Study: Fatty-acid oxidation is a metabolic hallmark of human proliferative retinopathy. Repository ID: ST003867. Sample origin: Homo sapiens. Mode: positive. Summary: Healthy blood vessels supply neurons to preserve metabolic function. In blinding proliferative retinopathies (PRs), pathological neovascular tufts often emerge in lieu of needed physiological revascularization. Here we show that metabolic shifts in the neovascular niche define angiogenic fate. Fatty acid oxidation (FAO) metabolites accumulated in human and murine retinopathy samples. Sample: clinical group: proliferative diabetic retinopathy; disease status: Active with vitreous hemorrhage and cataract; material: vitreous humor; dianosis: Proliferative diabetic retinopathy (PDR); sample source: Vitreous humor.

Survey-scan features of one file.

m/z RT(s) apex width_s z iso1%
184.985 381 5.2e5 2 - -
131.930 381 2.2e5 4 - -
494.811 381 2.1e5 5 - -
135.101 381 1.9e5 61 - -
186.981 381 1.9e5 3 - -
174.953 381 1.5e5 3 - -
143.959 381 1.4e5 3 - -
249.970 381 1.4e5 2 - -
140.962 381 1.4e5 3 - -
128.951 381 1.4e5 8 - -
183.986 381 1.2e5 15 - -
462.146 381 1.2e5 11 - -
217.107 381 6.0e5 3 - -
154.072 381 5.4e5 4 - -
166.086 381 1.6e5 5 - -
80.948 381 1.5e5 12 - -
163.075 382 1.6e5 16 - -
364.121 382 1.3e5 7 - -
184.064 382 4.7e5 5 1 5
184.986 382 3.0e5 2 - -
295.151 382 1.3e5 4 - -
130.159 383 1.2e6 13 - -
118.065 383 9.1e5 47 - -
206.046 383 4.2e5 4 - -
313.321 383 1.8e5 4 1 25
265.091 383 1.2e5 3 - -
100.050 383 1.4e6 2 - -
114.091 383 8.3e5 17 - -
146.154 383 1.1e5 4 - -
83.060 384 9.3e5 13 - -
214.084 384 1.3e5 10 - -
141.000 385 9.5e5 12 1 6
243.243 385 1.8e5 3 1 12
217.107 385 6.5e5 5 - -
165.113 385 5.7e5 15 - -
142.123 385 3.4e5 15 - -
261.016 385 1.4e5 3 - -
214.095 385 1.1e5 8 - -
292.191 386 8.8e5 4 1 16
293.084 386 2.3e5 7 1 12
645.466 387 1.6e5 6 2 64
194.118 387 1.4e5 6 - -
251.175 388 1.3e5 4 - -
245.063 388 1.2e5 6 - -
250.178 388 3.8e5 12 - -
227.677 388 3.1e5 2 - -
305.084 388 1.3e5 7 - -
265.089 388 1.2e5 5 - -
184.144 389 1.2e5 10 - -
285.290 389 4.7e5 3 1 18
213.178 389 1.3e5 2 2 37
101.071 390 1.6e6 9 - -
268.090 390 9.4e5 3 1 9
114.066 390 8.5e5 2 - -
385.379 390 7.9e5 4 1 22
246.108 390 5.8e5 4 1 9
87.055 390 5.5e5 18 - -
681.494 390 1.4e5 3 2 60
498.401 390 6.2e5 4 1 32
254.175 390 4.1e5 4 1 14
282.170 390 2.0e5 4 - -
138.091 391 3.1e5 5 - -
184.985 391 2.7e5 4 - -
139.988 391 2.0e5 3 - -
303.884 391 1.7e5 3 - -
494.812 391 1.6e5 4 - -
217.014 391 2.5e5 3 - -
102.128 391 2.3e5 14 - -
459.279 391 1.9e5 4 1 26
269.151 392 2.6e5 2 - -
125.090 392 1.6e5 10 - -
186.149 392 1.2e5 2 - -
219.013 392 1.2e5 2 - -
144.138 392 1.2e5 4 - -
164.074 392 1.1e5 2 - -
346.131 392 1.7e5 5 - -
160.133 392 1.4e5 4 - -
141.000 393 9.1e5 48 - -
100.112 393 5.8e5 14 - -
156.138 393 5.1e5 5 - -
360.150 393 1.7e5 10 - -
290.136 393 1.6e5 5 - -
149.107 393 1.2e5 2 - -
381.213 393 9.7e5 4 1 23
269.151 393 4.2e5 3 - -
113.477 393 4.2e5 3 - -
290.050 393 2.3e5 4 - -
268.654 393 2.2e5 4 - -
177.075 394 5.4e5 5 - -
250.104 394 4.2e5 4 - -
107.070 394 2.5e5 15 - -
303.026 394 2.1e5 2 - -
291.045 394 1.0e6 6 - -
137.045 394 7.7e5 5 - -
228.122 394 6.6e5 4 - -
213.991 394 4.5e5 4 - -
152.022 394 3.8e5 6 - -
99.042 394 2.3e5 5 - -
112.050 394 1.2e5 3 - -
146.154 395 2.8e5 4 - -
